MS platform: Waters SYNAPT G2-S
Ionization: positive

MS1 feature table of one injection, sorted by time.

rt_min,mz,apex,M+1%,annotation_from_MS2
2.67,306.096,2.4e3,-,
2.67,373.147,1.9e3,-,
2.67,170.095,1.3e3,-,
2.67,280.115,1.2e3,-,
2.67,195.101,1.2e3,-,
2.75,235.169,4.1e4,-,
2.75,374.084,3.9e4,-,
2.75,237.073,3.1e4,-,
2.75,130.066,2.9e4,9,C9H8N+
2.75,451.193,2.1e4,25,
2.75,176.071,1.7e4,-,C10H10NO2+
2.75,429.211,1.4e4,-,
2.75,177.127,1.1e4,-,
2.75,383.131,1.0e4,-,
2.75,225.148,5.0e3,-,
2.75,253.180,4.5e3,-,
2.75,262.105,4.0e3,-,
2.75,207.138,3.1e3,-,
2.75,387.126,2.9e3,-,
2.75,217.158,2.8e3,-,
2.75,331.229,2.6e3,-,
2.75,119.086,2.1e3,-,
2.75,137.096,1.5e3,-,
2.75,133.065,1.4e3,-,
2.75,211.094,1.2e3,-,
2.75,295.151,1.2e3,-,
2.75,163.112,1.2e3,-,
2.80,471.218,3.6e3,-,
2.86,121.029,1.9e5,-,
2.86,307.115,5.9e3,-,
2.86,167.071,4.7e3,-,
2.86,265.104,3.1e3,-,
2.86,239.126,2.6e3,-,
2.86,421.147,2.5e3,-,
2.86,309.130,2.4e3,-,
2.86,113.987,2.3e3,-,
2.86,223.133,1.2e3,-,
2.94,257.149,1.0e5,-,C12H21N2O4+
2.94,344.206,4.9e4,18,
2.94,130.050,1.4e4,-,
2.94,137.060,1.4e4,-,
2.94,240.123,1.2e4,-,
2.94,303.086,7.4e3,-,
2.94,221.079,5.9e3,-,
2.94,129.067,5.8e3,-,
2.94,109.065,5.2e3,-,
2.94,427.192,4.7e3,-,
2.94,479.118,4.0e3,-,
2.94,175.148,3.4e3,-,
2.94,111.081,2.4e3,-,
2.94,265.117,2.3e3,-,
2.94,133.101,2.3e3,-,
2.94,163.075,2.2e3,-,
2.94,301.113,1.7e3,-,
2.94,281.137,1.7e3,-,
2.94,293.146,1.6e3,-,
3.00,399.124,1.7e4,-,
3.00,316.211,1.2e4,-,
3.00,239.089,8.9e3,-,
3.00,223.094,7.6e3,-,
3.00,227.125,3.6e3,-,
3.00,311.181,2.1e3,-,
3.00,183.102,1.8e3,-,
3.08,433.235,1.4e4,-,
3.08,302.142,1.0e4,-,
3.08,451.192,6.3e3,-,
3.08,207.100,4.8e3,-,
3.08,151.075,4.5e3,-,
3.08,229.119,3.7e3,-,
3.08,467.152,2.4e3,-,
3.08,201.125,1.8e3,-,
3.08,469.168,1.7e3,-,
3.08,211.131,1.5e3,-,
3.08,355.134,1.2e3,-,
3.08,253.143,1.2e3,-,
3.14,123.081,2.0e3,-,
3.14,370.128,1.5e3,-,
3.14,252.123,1.2e3,-,
3.22,291.131,1.2e4,13,
3.22,269.149,7.2e3,-,
3.22,107.049,2.5e3,-,
3.22,449.177,2.2e3,-,
3.22,348.146,1.5e3,-,
3.28,272.185,4.9e4,14,
3.28,330.226,2.1e4,22,
3.28,463.156,7.4e3,-,
3.28,213.112,5.4e3,-,
3.28,247.131,3.0e3,-,
3.28,188.070,2.0e3,-,
3.28,253.104,1.6e3,-,
3.34,284.185,4.3e4,15,
3.34,345.151,2.3e4,-,
3.34,483.146,8.5e3,-,
3.34,387.161,5.5e3,-,
3.34,287.146,2.8e3,-,
3.34,473.198,2.5e3,-,
3.34,273.166,1.9e3,-,
3.42,385.145,1.3e4,18,
3.42,229.141,5.0e3,11,
3.42,409.146,2.1e3,-,
3.42,269.136,1.4e3,-,
3.42,401.112,1.4e3,-,
3.47,346.222,3.4e4,17,
3.47,181.086,1.7e4,-,
3.47,221.078,9.6e3,-,
3.47,135.081,7.9e3,-,
3.47,237.043,7.3e3,-,
3.47,411.198,6.4e3,-,
3.47,330.136,6.2e3,-,
3.47,163.075,3.7e3,-,
3.47,117.070,2.4e3,-,
3.47,309.130,2.1e3,-,
3.47,429.186,2.0e3,-,
3.47,253.180,1.9e3,-,
3.47,455.223,1.6e3,-,
3.47,413.265,1.3e3,-,
3.55,332.242,1.2e4,-,
3.55,130.050,8.1e3,-,
3.55,462.232,6.6e3,25,
3.55,225.110,6.5e3,-,
3.55,316.211,4.2e3,-,
3.55,129.066,4.0e3,-,
3.55,367.136,1.9e3,-,
3.55,447.197,1.2e3,-,
3.61,342.227,1.0e5,-,
3.61,272.185,2.3e4,-,
3.61,115.054,2.7e3,-,
3.61,209.116,2.6e3,-,
3.61,368.206,1.6e3,-,
3.61,261.111,1.4e3,-,
3.69,344.242,1.6e4,-,
3.69,302.195,1.0e4,-,
3.69,358.222,7.6e3,-,
3.69,267.121,6.4e3,-,
3.69,191.143,2.6e3,-,
3.69,209.153,2.2e3,-,
3.69,231.136,2.0e3,-,
3.75,483.146,1.6e4,23,
3.75,307.114,2.8e3,-,
3.75,497.125,2.8e3,-,
3.75,326.195,2.8e3,-,
3.75,137.988,2.6e3,-,
3.75,249.111,2.2e3,-,
3.81,383.130,5.3e4,17,
3.81,131.049,8.7e3,-,
3.81,481.130,8.2e3,25,
3.81,387.161,5.3e3,-,
3.81,207.100,4.6e3,-,
3.81,223.096,3.8e3,-,
3.81,165.054,3.2e3,-,
3.81,167.106,2.8e3,-,
3.81,121.101,2.5e3,-,
3.81,211.131,1.9e3,-,
3.81,159.957,1.6e3,-,
3.81,205.084,1.2e3,-,
3.89,354.227,1.2e4,-,
3.89,185.115,5.6e3,-,
3.89,233.116,4.7e3,-,
3.89,425.142,3.7e3,28,
3.89,251.125,3.1e3,-,
3.89,137.060,2.4e3,-,
3.89,199.180,1.5e3,-,
3.89,189.091,1.5e3,-,
3.89,443.153,1.2e3,-,
3.94,113.964,2.5e3,-,
3.94,407.131,1.8e3,-,
3.94,333.062,1.5e3,-,
3.94,191.143,1.3e3,-,
3.94,126.971,1.3e3,-,
4.02,139.988,1.2e3,-,
4.02,423.125,1.2e3,-,
4.08,358.221,4.3e3,-,
4.08,265.104,4.2e3,-,
4.08,471.181,1.6e3,-,
4.08,469.201,1.4e3,-,
4.16,227.058,6.1e3,-,
4.16,281.099,2.4e3,-,
4.16,169.086,1.3e3,-,
4.16,451.192,1.2e3,-,
4.22,274.200,2.4e4,-,
4.22,215.126,2.0e3,-,
4.22,195.912,1.7e3,-,
4.22,221.116,1.2e3,-,
4.28,328.211,9.5e3,16,
4.28,409.145,2.4e3,-,
4.28,409.182,1.7e3,-,
4.36,293.146,6.7e5,-,
4.36,130.050,6.5e4,-,
4.36,295.151,9.3e3,-,
4.36,273.170,4.7e3,-,
4.36,267.120,4.4e3,-,
4.36,286.200,3.7e3,-,
4.36,173.056,2.6e3,-,
4.36,281.093,1.4e3,-,
4.42,275.127,7.7e3,-,
4.42,329.159,6.6e3,-,
4.42,118.066,2.9e3,-,
4.42,171.080,1.7e3,-,
4.63,235.094,3.0e3,-,
4.63,229.085,1.9e3,-,
4.97,369.151,8.5e3,19,
4.97,151.075,2.9e3,-,
4.97,265.142,1.5e3,-,
5.02,303.085,3.4e5,14,
5.02,501.098,8.5e4,23,
5.02,267.119,3.0e4,-,
5.02,177.054,1.1e4,-,
5.02,153.018,1.0e4,-,
5.02,517.066,9.2e3,-,
5.02,479.116,9.0e3,-,C22H23O12+
5.02,199.021,4.3e3,-,
5.02,179.034,3.5e3,-,
5.02,209.116,3.5e3,-,
5.02,341.032,2.9e3,-,
5.02,283.084,2.4e3,-,
5.02,203.107,1.9e3,-,
5.02,219.029,1.4e3,-,
5.02,385.146,1.4e3,-,
5.02,191.106,1.4e3,-,
5.10,237.183,1.9e3,-,
5.10,144.992,1.2e3,-,
5.16,286.201,2.1e6,14,
5.16,227.127,6.5e4,-,
5.16,308.182,6.1e3,-,
5.16,249.109,5.8e3,-,
5.16,144.102,3.3e3,-,
5.16,126.971,1.6e3,-,
5.22,159.956,2.1e3,-,
5.22,233.078,1.5e3,-,
5.22,190.933,1.3e3,-,
5.22,333.095,1.2e3,-,
5.30,330.226,2.9e4,-,
5.30,195.912,2.0e3,-,
5.30,235.169,1.4e3,-,
5.30,297.166,1.2e3,-,
5.35,113.964,2.9e3,-,
5.35,245.077,1.4e3,19,
5.35,407.129,1.3e3,-,
5.35,133.065,1.1e3,-,
5.43,463.155,7.8e4,-,
5.43,363.104,2.8e4,-,
5.43,151.075,2.1e4,-,
5.43,247.132,9.1e3,-,
5.43,265.142,8.3e3,-,
5.43,137.988,3.3e3,-,
5.43,123.081,2.5e3,13,
5.43,165.091,1.7e3,-,
5.49,425.140,2.3e3,-,
5.57,401.176,2.2e3,-,
5.57,163.075,2.1e3,-,
5.57,267.120,1.9e3,-,
5.57,139.988,1.6e3,-,
5.63,328.211,6.8e3,21,
5.63,409.146,2.5e3,21,
5.69,286.200,1.2e5,15,
5.69,371.166,1.1e4,-,
5.69,308.184,7.1e3,17,
5.69,227.127,4.8e3,-,
5.69,295.153,2.8e3,-,
5.69,277.141,1.3e3,-,
5.69,233.115,1.3e3,-,
5.69,114.066,1.2e3,-,
5.77,310.201,1.7e5,-,
5.77,303.086,1.7e4,-,
5.77,125.097,6.6e3,-,
5.77,411.161,4.9e3,-,
5.77,374.252,2.8e3,-,
5.77,311.145,2.3e3,-,
5.77,297.166,2.1e3,-,
5.77,118.086,1.9e3,-,
5.77,145.065,1.8e3,-,
5.77,345.187,1.4e3,-,
5.77,130.050,1.4e3,-,
5.77,429.165,1.3e3,-,
5.82,267.122,1.7e4,-,
5.82,207.101,4.2e3,-,
5.82,369.152,4.0e3,-,
5.82,249.111,3.5e3,-,
5.82,225.148,3.1e3,-,
5.82,165.055,2.3e3,-,
5.82,453.208,1.8e3,35,
5.82,333.062,1.8e3,24,
5.82,221.117,1.5e3,-,
5.82,149.096,1.5e3,-,
5.82,189.091,1.3e3,-,
5.82,279.092,1.3e3,-,
5.82,115.965,1.1e3,-,
5.91,269.135,4.7e3,-,
5.91,298.201,4.2e3,-,
5.91,455.187,2.4e3,-,
5.91,356.242,2.0e3,-,
5.91,172.976,1.6e3,-,
6.10,229.066,4.7e3,-,
6.10,225.074,2.9e3,-,
6.10,107.051,1.7e3,-,
6.25,291.002,5.5e3,-,
6.30,311.080,2.3e5,-,
6.30,354.086,7.2e3,23,
6.30,121.053,6.4e3,-,
6.30,410.999,3.2e3,-,
6.30,287.086,2.0e3,-,
6.30,149.073,1.3e3,-,
6.30,244.980,1.2e3,-,
6.30,217.037,1.2e3,-,
6.39,300.097,1.7e5,16,
6.39,412.120,8.9e3,27,
6.39,503.024,2.0e3,-,
6.39,118.040,1.9e3,-,
6.39,123.068,1.8e3,-,
6.39,172.908,1.5e3,-,
6.39,289.102,1.4e3,-,
6.39,163.973,1.3e3,-,
6.39,455.005,1.3e3,-,
6.39,492.969,1.2e3,-,
6.39,334.069,1.2e3,-,
6.45,312.093,2.4e5,17,
6.45,336.082,2.1e5,-,C15H15FN3O3S+
6.45,373.124,2.1e4,-,
6.45,366.989,7.5e3,-,
6.45,277.032,6.0e3,-,
6.45,147.022,4.6e3,-,
6.45,293.019,3.8e3,-,
6.45,237.054,3.6e3,-,
6.45,181.014,3.4e3,-,
6.45,119.039,3.4e3,-,
6.45,204.006,2.7e3,-,
6.45,198.942,2.1e3,-,
6.45,549.046,1.9e3,-,
6.45,191.030,1.9e3,-,
6.45,151.052,1.7e3,-,
6.45,145.044,1.6e3,-,
6.45,161.069,1.6e3,-,
6.45,129.999,1.4e3,-,
6.53,302.115,6.5e5,15,
6.53,356.103,3.5e4,-,
6.53,237.092,1.3e4,-,
6.53,153.068,1.1e4,-,
6.53,135.064,6.0e3,-,
6.53,413.014,5.5e3,-,
6.53,400.111,3.8e3,-,
6.53,201.085,2.6e3,-,
6.53,139.933,2.3e3,-,
6.53,219.088,2.3e3,-,
6.53,135.027,2.0e3,-,
6.53,295.035,2.0e3,-,
6.53,109.059,1.7e3,-,
6.53,332.930,1.7e3,-,
6.53,247.072,1.6e3,-,
6.59,229.050,5.6e3,-,
6.59,296.069,3.6e3,-,
6.59,344.053,3.2e3,-,
6.59,100.917,1.3e3,-,
6.59,114.021,1.1e3,-,
6.65,189.090,2.4e3,-,
6.73,191.106,1.9e3,-,
6.79,355.262,2.1e4,-,
6.79,373.272,9.2e3,-,
6.79,589.295,5.4e3,-,
6.79,275.161,2.9e3,-,
6.79,121.102,1.5e3,-,
6.79,137.987,1.4e3,-,
6.79,199.020,1.3e3,-,
6.79,279.093,1.2e3,-,
6.79,149.096,1.2e3,-,
6.79,131.085,1.2e3,-,
6.87,179.143,1.5e4,-,
6.87,137.132,1.1e4,-,
6.87,161.132,1.0e4,-,
6.87,453.171,5.8e3,-,
6.87,354.133,5.0e3,-,
6.87,237.148,3.3e3,-,
6.87,439.192,3.3e3,-,
6.87,391.207,3.0e3,-,
6.87,382.257,2.7e3,-,
6.87,119.085,2.2e3,-,
6.87,135.117,2.1e3,-,
6.87,165.091,1.9e3,-,
6.87,133.101,1.9e3,-,
6.87,251.199,1.8e3,-,
6.87,144.991,1.7e3,-,
6.87,349.198,1.4e3,-,
6.87,105.070,1.4e3,-,
6.87,263.162,1.3e3,-,
6.87,323.182,1.2e3,-,
6.87,203.106,1.2e3,-,
6.93,414.299,1.5e4,-,C26H40NO3+
6.93,261.109,4.4e3,-,
6.93,415.192,3.7e3,-,
6.93,257.225,1.7e3,-,
7.01,255.210,3.9e4,-,C19H27+
7.01,209.117,2.5e4,-,
7.01,340.247,2.1e4,25,
7.01,328.247,1.7e4,25,
7.01,441.208,9.4e3,-,
7.01,273.220,8.9e3,-,
7.01,479.223,5.8e3,-,
7.01,409.148,5.6e3,-,
7.01,251.127,5.6e3,-,
7.01,437.213,5.5e3,-,
7.01,199.148,2.8e3,-,
